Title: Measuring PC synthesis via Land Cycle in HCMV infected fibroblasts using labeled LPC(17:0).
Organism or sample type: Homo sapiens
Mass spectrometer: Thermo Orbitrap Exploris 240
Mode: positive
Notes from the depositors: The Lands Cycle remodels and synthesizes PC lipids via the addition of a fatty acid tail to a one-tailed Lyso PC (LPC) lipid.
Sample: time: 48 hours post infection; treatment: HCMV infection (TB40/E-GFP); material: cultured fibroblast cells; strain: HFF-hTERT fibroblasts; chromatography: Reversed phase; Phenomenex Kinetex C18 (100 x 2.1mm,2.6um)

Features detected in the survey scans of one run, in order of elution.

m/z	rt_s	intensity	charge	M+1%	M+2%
705.1792	102	7.3e4	-	-	-
213.0245	103	2.8e5	-	-	-
266.1726	103	2.6e5	-	-	-
387.0571	103	1.5e5	-	-	-
379.0000	103	1.4e5	-	-	-
353.1166	103	1.1e5	-	-	-
700.2240	103	1.1e5	-	-	-
255.0839	103	9.2e4	-	-	-
320.0325	103	8.0e4	-	-	-
237.1097	103	7.2e4	-	-	-
269.1363	103	6.7e4	-	-	-
291.0018	104	2.9e5	-	-	-
226.1801	104	1.9e5	-	-	-
309.1262	104	1.3e5	-	-	-
227.0402	104	1.1e5	-	-	-
232.0346	104	1.1e5	-	-	-
252.1570	104	9.8e4	-	-	-
224.1257	104	8.3e4	-	-	-
566.0874	104	7.0e4	-	-	-
217.0194	104	4.6e5	-	-	-
384.2957	104	1.3e5	-	-	-
893.2697	104	5.7e4	-	-	-
237.0758	105	1.2e5	-	-	-
251.1254	105	5.6e4	-	-	-
596.2000	106	1.3e5	1	36	-
486.3636	106	7.2e4	-	-	-
265.1411	106	5.9e4	-	-	-
262.9705	107	1.4e5	-	-	-
367.1321	107	1.0e5	-	-	-
389.2509	107	1.2e5	-	-	-
221.1173	107	8.1e4	-	-	-
219.0163	107	5.3e4	-	-	-
443.3409	108	2.8e5	-	-	-
255.1205	108	6.4e4	-	-	-
617.1265	109	2.1e5	-	-	-
217.1072	109	9.9e4	-	-	-
227.0889	109	6.1e4	-	-	-
761.6600	109	5.7e4	-	-	-
271.0788	109	1.9e5	-	-	-
295.1153	109	1.1e5	-	-	-
407.0313	109	6.3e4	-	-	-
245.0507	110	4.1e5	-	-	-
295.0640	110	1.7e5	-	-	-
470.9927	110	1.0e5	-	-	-
207.1016	110	8.5e4	-	-	-
207.1380	110	6.7e4	-	-	-
218.0190	110	6.6e4	-	-	-
359.2048	110	6.6e4	-	-	-
848.2396	111	4.5e5	1	42	-
661.1528	111	2.6e5	-	-	-
364.9843	111	2.0e5	-	-	-
367.2691	111	1.6e5	-	-	-
568.1449	111	1.6e5	-	-	-
361.0801	111	1.5e5	-	-	-
657.2009	111	1.5e5	-	-	-
309.2272	111	1.5e5	-	-	-
613.1755	111	1.3e5	1	56	-
413.2664	111	1.2e5	-	-	-
892.2662	111	1.1e5	-	-	-
243.0759	111	1.1e5	-	-	-
411.0262	111	1.1e5	-	-	-
343.1157	111	1.0e5	-	-	-
686.1122	111	9.3e4	-	-	-
594.1189	111	8.1e4	-	-	-
493.0655	111	7.3e4	-	-	-
333.9575	111	7.2e4	-	-	-
283.1518	111	6.1e4	-	-	-
319.0331	111	6.7e5	-	-	-
804.2134	111	5.1e5	1	70	-
333.0488	111	4.7e5	1	15	-
245.0784	111	2.4e5	-	-	-
447.2930	111	2.2e5	-	-	-
305.1594	111	1.9e5	-	-	-
370.2952	111	1.7e5	-	-	-
410.9354	111	1.4e5	-	-	-
853.1949	111	1.4e5	-	-	-
403.1025	111	1.3e5	-	-	-
485.0085	111	1.2e5	-	-	-
438.9666	111	1.2e5	-	-	-
259.1539	111	1.1e5	-	-	-
488.1101	111	9.9e4	-	-	-
809.1687	111	9.4e4	-	-	-
233.0319	111	8.4e4	-	-	-
460.0790	111	8.4e4	-	-	-
397.0106	111	8.3e4	-	-	-
618.1302	111	7.7e4	-	-	-
544.4051	111	7.1e4	-	-	-
441.2248	112	2.2e5	1	37	-
318.9423	112	2.0e5	-	-	-
700.2532	112	1.1e5	-	-	-
311.1465	112	9.7e4	-	-	-
381.1672	112	9.7e4	-	-	-
304.9268	112	8.5e4	-	-	-
776.4513	112	6.9e4	-	-	-
332.9580	113	3.8e5	-	-	-
336.9530	113	1.8e5	-	-	-
423.2143	113	1.4e5	-	-	-
329.1469	113	1.2e5	-	-	-
435.2355	113	9.9e4	-	-	-
215.0402	113	8.8e4	-	-	-
